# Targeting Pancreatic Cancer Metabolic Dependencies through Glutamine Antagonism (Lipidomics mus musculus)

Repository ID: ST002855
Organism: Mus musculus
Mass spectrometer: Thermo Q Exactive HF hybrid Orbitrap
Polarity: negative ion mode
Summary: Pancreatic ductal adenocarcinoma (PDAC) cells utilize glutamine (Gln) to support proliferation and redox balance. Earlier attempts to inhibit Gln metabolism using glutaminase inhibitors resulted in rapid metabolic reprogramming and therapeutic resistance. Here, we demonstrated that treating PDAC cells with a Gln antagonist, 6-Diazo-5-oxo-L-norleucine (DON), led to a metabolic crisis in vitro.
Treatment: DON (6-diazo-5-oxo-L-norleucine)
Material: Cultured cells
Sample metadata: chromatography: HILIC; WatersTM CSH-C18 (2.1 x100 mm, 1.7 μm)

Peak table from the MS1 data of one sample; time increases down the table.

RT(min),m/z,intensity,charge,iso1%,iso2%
13.35,886.5787,4.3e4,1,47,-
13.35,872.5629,3.3e4,1,40,-
13.35,807.5509,3.0e4,1,39,-
13.35,796.5112,1.5e4,-,-,-
13.35,954.5661,1.4e4,-,-,-
13.37,921.5244,6.4e4,1,62,30
13.37,1027.5716,6.3e4,1,56,-
13.37,715.5115,5.2e4,1,29,-
13.37,948.5431,5.1e4,1,69,-
13.37,931.5525,3.1e4,-,-,-
13.37,1013.5558,2.9e4,1,64,-
13.37,1003.5270,2.0e4,-,-,-
13.37,1030.5475,1.5e4,-,-,-
13.37,1006.5015,1.3e4,-,-,-
13.37,786.5659,8.7e3,-,-,-
13.37,1005.5258,8.4e3,-,-,-
13.37,853.5715,6.9e3,-,-,-
13.37,789.4766,6.3e3,-,-,-
13.37,908.5559,6.2e3,-,-,-
13.37,395.1940,6.0e3,-,-,-
13.39,696.4978,6.2e4,1,39,-
13.39,801.5847,3.3e4,-,-,-
13.39,1095.5586,1.7e4,-,-,-
13.39,1109.5741,1.6e4,1,77,-
13.39,983.5144,1.3e4,-,-,-
13.39,918.5846,9.6e3,-,-,-
13.39,789.5843,8.9e3,-,-,-
13.39,381.1128,6.9e3,-,-,-
13.42,798.5651,1.6e4,-,-,-
13.42,857.5068,1.2e4,-,-,-
13.42,932.5999,9.9e3,1,57,-
13.42,606.3238,6.8e3,-,-,-
13.44,901.5811,6.3e4,1,55,-
13.44,854.5920,4.0e4,-,-,-
13.44,854.5319,3.6e4,1,50,-
13.44,873.5864,3.0e4,-,-,-
13.44,836.5804,1.8e4,1,58,-
13.44,892.6086,1.3e4,-,-,-
13.44,835.5711,1.2e4,-,-,-
13.44,830.4882,1.2e4,-,-,-
13.44,937.5984,8.5e3,-,-,-
13.46,572.4811,5.6e4,1,44,29
13.46,596.5257,5.0e4,1,39,-
13.46,875.5652,3.0e4,-,-,-
13.46,822.5268,1.9e4,-,-,-
13.46,950.6101,1.8e4,1,63,-
13.46,818.5821,1.1e4,-,-,-
13.46,840.5155,9.1e3,-,-,-
13.46,919.5172,8.8e3,-,-,-
13.46,936.5342,8.8e3,-,-,-
13.46,539.3367,6.9e3,-,-,-
13.46,423.2254,6.0e3,-,-,-
13.48,741.5270,6.3e4,-,-,-
13.48,912.5946,4.5e4,-,-,-
13.48,568.4941,4.0e4,-,-,-
13.48,898.5790,2.2e4,1,43,-
13.48,912.5558,2.1e4,-,-,-
13.48,814.5273,1.7e4,-,-,-
13.48,806.5475,1.6e4,-,-,-
13.48,837.5136,1.3e4,-,-,-
13.48,1008.5752,1.3e4,-,-,-
13.48,842.5528,1.2e4,-,-,-
13.48,904.5288,9.9e3,-,-,-
13.48,995.5621,7.8e3,-,-,-
13.48,477.3432,7.0e3,-,-,-
13.50,868.4849,5.8e4,-,-,-
13.50,780.5582,5.3e4,-,-,-
13.50,413.1433,5.2e4,-,-,-
13.50,895.5037,5.0e4,1,53,-
13.50,926.5715,5.0e4,1,60,-
13.50,702.5441,4.8e4,1,54,-
13.50,940.5871,4.2e4,1,51,-
13.50,861.5589,4.1e4,1,39,-
13.50,834.5397,4.0e4,1,38,59
13.50,913.5791,4.0e4,-,-,-
13.50,411.1413,3.4e4,1,21,-
13.50,974.5320,3.3e4,1,46,-
13.50,760.5497,3.2e4,-,-,-
13.50,876.6123,3.1e4,-,-,-
13.50,878.5135,2.5e4,-,-,-
13.50,960.5170,2.2e4,-,-,-
13.50,856.5685,2.1e4,1,63,-
13.50,880.6080,2.1e4,-,-,-
13.50,935.5736,2.1e4,-,-,-
13.50,934.5704,1.9e4,-,-,-
13.50,916.5424,1.6e4,-,-,-
13.50,776.9659,1.3e4,-,-,-
13.50,820.5242,9.9e3,-,-,-
13.50,634.3450,9.8e3,-,-,-
13.50,507.1460,8.6e3,-,-,-
13.52,373.0447,2.6e4,-,-,-
13.52,906.5155,2.1e4,-,-,-
13.52,908.4974,1.8e4,-,-,-
13.52,374.3270,1.1e4,-,-,-
13.52,484.3301,1.1e4,-,-,-
13.52,686.5126,7.8e3,-,-,-
13.52,383.1742,7.5e3,-,-,-
13.52,453.3037,7.5e3,-,-,-
13.52,441.2796,5.9e3,-,-,-
13.56,802.5562,7.0e4,1,54,-
13.56,833.5063,4.6e4,-,-,-
13.56,816.5153,3.1e4,-,-,-
13.56,884.5555,2.3e4,-,-,-
13.56,898.5180,2.0e4,-,-,-
13.56,752.5205,1.6e4,-,-,-
13.56,393.1713,1.1e4,-,-,-
13.56,786.5018,9.4e3,-,-,-
13.56,593.1605,8.1e3,-,-,-
13.56,403.1405,6.8e3,-,-,-
13.58,966.6031,1.8e4,-,-,-
13.58,728.5596,1.8e4,-,-,-
13.58,559.3074,8.0e3,-,-,-
13.58,351.1443,7.6e3,-,-,-
13.58,700.4129,6.8e3,-,-,-
13.58,503.1484,6.6e3,-,-,-
13.61,786.5652,1.8e4,-,-,-
13.61,842.5318,1.6e4,-,-,-
13.61,698.9106,1.2e4,-,-,-
13.61,650.3676,1.2e4,-,-,-
13.61,1048.8306,1.1e4,-,-,-
13.61,515.2573,1.1e4,-,-,-
13.61,795.5942,1.0e4,-,-,-
13.61,378.1531,9.5e3,-,-,-
13.61,391.4262,9.0e3,-,-,-
13.61,642.4484,7.7e3,-,-,-
13.63,1002.6033,2.7e4,1,52,-
13.63,859.5217,2.6e4,-,-,-
13.63,676.3918,2.4e4,-,-,-
13.63,910.5739,2.3e4,1,91,-
13.63,937.5906,2.2e4,-,-,-
13.63,832.5039,2.1e4,-,-,-
13.63,1016.6183,2.0e4,-,-,-
13.63,837.5418,1.9e4,-,-,-
13.63,633.4862,1.6e4,-,-,-
13.63,831.5715,1.4e4,-,-,-
13.63,606.3237,1.3e4,-,-,-
13.63,697.5050,1.2e4,-,-,-
13.63,660.5496,1.0e4,-,-,-
13.63,463.2022,8.0e3,-,-,-
13.63,405.9773,7.3e3,-,-,-
13.65,864.5691,4.2e4,-,-,-
13.65,473.3994,2.4e4,-,-,-
13.65,611.5001,1.9e4,-,-,-
13.67,864.6124,5.3e4,1,56,-
13.67,757.4745,2.3e4,-,-,-
13.67,881.6025,2.0e4,-,-,-
13.67,586.3266,1.6e4,-,-,-
13.67,836.5054,1.4e4,-,-,-
13.67,613.3963,1.3e4,-,-,-
13.67,509.1466,1.3e4,-,-,-
13.67,370.2440,1.2e4,-,-,-
13.69,886.5193,6.2e4,1,65,-
13.69,901.5808,4.2e4,-,-,-
13.69,736.5284,2.3e4,-,-,-
13.69,857.6091,2.3e4,-,-,-
13.69,862.4747,2.0e4,-,-,-
13.69,469.2653,1.7e4,-,-,-
13.69,1000.8318,1.6e4,-,-,-
13.69,929.5452,7.9e3,-,-,-
13.69,726.4804,7.2e3,-,-,-
13.71,659.5020,6.8e4,1,35,-
13.71,675.3895,5.1e4,-,-,-
13.71,918.6233,4.5e4,-,-,-
13.71,822.6135,2.6e4,1,48,-
13.71,633.3429,2.3e4,-,-,-
13.71,561.3031,2.1e4,-,-,-
13.71,955.5924,1.2e4,-,-,-
13.71,658.3661,1.1e4,-,-,-
13.71,888.4906,1.1e4,-,-,-
13.71,395.1939,9.3e3,-,-,-
13.71,534.2839,8.9e3,-,-,-
13.71,943.5647,8.4e3,-,-,-
13.74,971.5838,5.1e4,1,81,-
13.74,806.4874,4.8e4,-,-,-
13.74,833.5062,3.9e4,-,-,-
13.74,774.5653,3.5e4,1,54,-
13.74,912.5345,3.3e4,1,46,-
13.74,816.5162,2.3e4,1,51,-
13.74,472.2396,1.9e4,-,-,-
13.74,952.5872,1.9e4,-,-,-
13.74,453.3037,1.0e4,-,-,-
13.74,681.5082,9.7e3,-,-,-
13.74,410.1614,8.1e3,-,-,-
13.74,1026.8472,8.0e3,-,-,-
13.76,800.5811,5.9e4,-,-,-
13.76,483.3269,2.6e4,-,-,-
13.76,433.2542,2.6e4,-,-,-
13.76,685.5176,2.5e4,-,-,-
13.76,445.2210,2.1e4,-,-,-
13.76,747.4295,1.6e4,-,-,-
13.76,960.5881,1.1e4,1,67,-
13.76,447.2180,1.0e4,-,-,-
13.76,407.1869,9.6e3,-,-,-
13.76,451.2847,8.6e3,-,-,-
13.76,450.2446,6.5e3,-,-,-
13.78,871.6154,5.3e4,-,-,-
13.78,553.8742,4.1e4,-,-,-
13.78,651.9120,3.7e4,-,-,-
13.78,419.2387,3.5e4,-,-,-
13.78,950.6106,1.7e4,1,57,-
13.78,466.3018,1.6e4,-,-,-
13.78,487.2260,1.4e4,-,-,-
13.78,936.5952,1.0e4,-,-,-
13.78,423.2257,8.8e3,-,-,-
13.80,860.5623,6.2e4,-,-,-
13.80,910.6155,3.7e4,1,50,-
13.80,588.5105,3.4e4,-,-,-
13.80,956.5826,2.1e4,-,-,-
13.80,896.6002,1.7e4,-,-,-
13.80,781.5667,1.5e4,-,-,-
13.80,448.9961,9.2e3,-,-,-
13.80,831.6213,8.8e3,-,-,-
13.80,567.5354,6.2e3,-,-,-
13.82,877.5808,6.0e4,-,-,-
13.82,409.2442,2.5e4,-,-,-
13.82,629.5546,1.6e4,-,-,-
13.85,840.6121,6.6e4,-,-,-
13.85,783.4906,4.2e4,-,-,-
13.85,484.2129,2.3e4,-,-,-
13.85,498.3073,1.9e4,-,-,-
13.85,708.5271,1.8e4,-,-,-
13.85,880.5259,1.7e4,-,-,-
13.85,864.5339,1.7e4,-,-,-
13.87,701.5940,7.0e4,1,42,-
13.87,1014.8105,6.5e4,1,70,-
13.87,782.5318,6.4e4,1,43,-
13.87,818.1749,6.3e4,1,51,-
13.87,853.6160,5.4e4,-,-,-
13.87,1042.8408,4.8e4,1,62,-
13.87,819.0185,4.1e4,-,-,-
13.87,658.3995,3.8e4,-,-,-
13.87,872.5635,3.6e4,-,-,-
13.87,563.3983,2.8e4,-,-,-
13.87,739.4428,2.7e4,-,-,-
13.87,954.5663,2.2e4,-,-,-
13.87,494.2210,2.2e4,-,-,-
13.87,630.3681,2.2e4,-,-,-
13.87,473.3993,2.1e4,-,-,-
13.87,560.2476,1.8e4,-,-,-
13.87,561.4858,1.7e4,-,-,-
13.87,554.3700,1.5e4,-,-,-
13.87,985.5737,1.5e4,-,-,-
13.87,616.3523,1.5e4,-,-,-
13.91,672.4150,6.3e4,-,-,-
13.91,434.3385,6.2e4,-,-,-
13.91,417.3218,5.5e4,1,32,-
13.91,465.3238,5.1e4,-,-,-
13.91,612.3938,4.1e4,-,-,-
13.91,533.4058,3.2e4,-,-,-
13.91,393.2935,3.0e4,-,-,-
13.91,379.2518,2.4e4,-,-,-
13.91,407.2829,2.3e4,-,-,-
13.91,405.3032,2.2e4,-,-,-
13.91,412.2162,2.0e4,-,-,-
13.91,1151.8663,1.8e4,-,-,-
13.93,802.5612,5.6e4,1,41,-
13.93,352.2125,5.3e4,1,32,-
13.93,403.3064,5.2e4,-,-,-
13.93,512.2438,2.9e4,-,-,-
13.93,687.5783,2.4e4,-,-,-
13.93,605.4457,2.4e4,-,-,-
13.93,663.5680,2.3e4,-,-,-
13.93,521.2750,1.6e4,-,-,-
13.93,370.1691,1.5e4,-,-,-
13.93,505.1731,1.3e4,-,-,-
13.93,657.5859,1.3e4,-,-,-
13.96,468.3143,7.0e4,-,-,-
13.96,1040.8260,7.0e4,-,-,-
13.96,729.6250,6.7e4,1,39,-
13.96,358.1508,6.3e4,-,-,-
13.96,1068.8562,5.6e4,1,63,-
13.96,875.6019,5.6e4,-,-,-
13.96,845.0382,5.3e4,-,-,-
13.96,840.5761,5.0e4,1,42,-
13.96,844.1685,4.5e4,-,-,-
13.96,1090.6155,3.6e4,-,-,-
13.96,882.5532,3.2e4,-,-,-
13.96,898.5786,3.1e4,-,-,-
13.96,371.0654,2.6e4,-,-,-
13.96,357.2826,2.5e4,-,-,-
13.96,365.2328,2.4e4,-,-,-
13.96,905.5411,2.1e4,-,-,-
13.96,730.4390,2.0e4,-,-,-
13.96,421.2987,1.6e4,-,-,-
13.96,435.3319,1.5e4,-,-,-
13.96,477.3430,1.4e4,-,-,-
13.96,533.4546,1.3e4,-,-,-
13.98,1002.5966,6.8e4,1,63,-
13.98,564.3439,4.6e4,1,44,-
13.98,878.6261,3.9e4,-,-,-
13.98,609.4731,3.7e4,-,-,-
13.98,463.3458,3.6e4,-,-,-
13.98,858.5839,3.4e4,-,-,-
13.98,435.3142,3.3e4,-,-,-
13.98,880.6073,3.0e4,-,-,-
13.98,521.3692,2.8e4,-,-,-
13.98,1076.6002,2.8e4,-,-,-
13.98,648.3708,2.7e4,-,-,-
13.98,413.2216,2.4e4,-,-,-
13.98,459.3266,2.1e4,-,-,-
13.98,673.4174,2.0e4,-,-,-
13.98,920.6399,1.3e4,-,-,-
13.98,700.4469,1.2e4,-,-,-
14.00,351.2512,6.4e4,-,-,-
14.00,659.5465,4.1e4,-,-,-
14.00,360.1870,1.5e4,-,-,-
14.00,393.1714,1.1e4,-,-,-
14.03,701.5128,6.1e4,-,-,-
14.03,433.2542,2.8e4,-,-,-
14.03,448.9961,1.3e4,-,-,-
14.03,939.6112,1.3e4,-,-,-
14.08,373.0100,2.2e4,-,-,-
14.10,774.4823,4.9e4,-,-,-
14.10,880.5299,3.6e4,1,45,-
14.10,439.2831,2.0e4,-,-,-
14.12,891.5968,6.5e4,1,60,19
14.12,784.5094,3.4e4,1,47,-
14.12,904.6647,2.7e4,-,-,-
14.12,866.5136,2.4e4,-,-,-
14.12,441.2529,2.2e4,-,-,-
14.12,867.6589,1.7e4,-,-,-
14.12,873.6316,1.6e4,-,-,-
14.12,434.9804,1.5e4,-,-,-
14.12,506.1473,9.8e3,-,-,-
14.12,606.3236,8.7e3,-,-,-
14.15,856.6072,6.5e4,1,53,20
14.15,762.5443,5.6e4,-,-,-
14.15,366.2701,5.3e4,-,-,-
14.15,622.5413,5.1e4,-,-,-
14.15,598.4969,4.5e4,-,-,-
14.15,830.5387,4.5e4,-,-,-
14.15,835.5291,4.0e4,-,-,-
14.15,924.5292,2.8e4,-,-,-
14.15,747.4295,2.3e4,-,-,-
14.15,676.3916,2.2e4,-,-,-
14.15,352.2546,1.9e4,-,-,-
14.15,561.3032,1.5e4,-,-,-
14.15,700.4131,1.3e4,-,-,-
14.15,649.3732,1.3e4,-,-,-
14.15,421.2987,9.5e3,-,-,-
14.15,507.1462,6.9e3,-,-,-
14.15,534.4091,6.8e3,-,-,-
14.17,481.3301,6.8e4,1,34,-
14.17,805.5351,6.2e4,-,-,-
14.17,892.5295,4.2e4,1,49,-
14.17,874.5569,3.5e4,-,-,-
14.17,900.5289,3.1e4,1,46,-
14.17,974.5328,1.9e4,-,-,-
14.17,882.5012,1.9e4,1,71,-
14.17,988.5497,1.6e4,-,-,-
14.17,586.3265,1.6e4,-,-,-
14.17,709.5300,1.3e4,-,-,-
14.17,688.5810,1.2e4,-,-,-
14.17,1048.7938,1.1e4,-,-,-
14.17,389.2906,8.7e3,-,-,-
14.19,762.5653,5.5e4,-,-,-
14.19,472.2397,2.0e4,-,-,-
14.19,864.6122,2.0e4,-,-,-
14.19,909.5210,1.9e4,-,-,-
14.19,789.4766,1.5e4,-,-,-
14.19,351.0834,1.1e4,-,-,-
14.19,494.3587,1.1e4,-,-,-
14.19,539.5040,7.6e3,-,-,-
14.21,858.5841,4.5e4,-,-,-
14.21,806.5922,4.0e4,-,-,-
14.21,447.2700,3.7e4,1,30,-
14.21,808.5471,3.5e4,-,-,-
14.21,450.2445,1.2e4,-,-,-
14.21,423.2255,1.2e4,-,-,-
14.21,663.5687,7.8e3,-,-,-
14.24,867.6319,2.0e4,-,-,-
14.24,962.6455,1.5e4,-,-,-
14.24,529.2729,1.2e4,-,-,-
14.24,913.5914,1.2e4,-,-,-
14.24,455.0132,9.2e3,-,-,-
14.26,840.6123,6.4e4,1,41,-
14.26,917.6132,4.3e4,1,52,-
14.26,936.6316,3.9e4,1,66,-
14.26,887.5746,3.7e4,-,-,-
14.26,695.5036,3.6e4,-,-,-
14.26,619.5529,3.5e4,-,-,-
14.26,952.5870,3.5e4,-,-,-
14.26,966.6028,3.1e4,1,76,-
14.26,535.5203,2.7e4,-,-,-
14.26,650.5081,2.0e4,-,-,-
14.26,863.5297,2.0e4,-,-,-
14.26,922.6161,1.9e4,1,66,-
14.26,861.5591,1.7e4,-,-,-
14.26,515.2571,1.6e4,-,-,-
14.26,857.6370,1.4e4,-,-,-
14.26,445.2210,1.2e4,-,-,-
14.26,434.2576,8.8e3,-,-,-
14.28,764.5599,5.8e4,1,61,-
14.28,952.6258,4.3e4,1,45,-
14.28,838.5580,2.9e4,-,-,-
14.28,938.6110,1.7e4,-,-,-
14.28,378.1530,1.1e4,-,-,-
14.28,696.4267,1.1e4,-,-,-
14.28,404.3094,8.9e3,-,-,-
14.31,754.5532,5.8e4,-,-,-
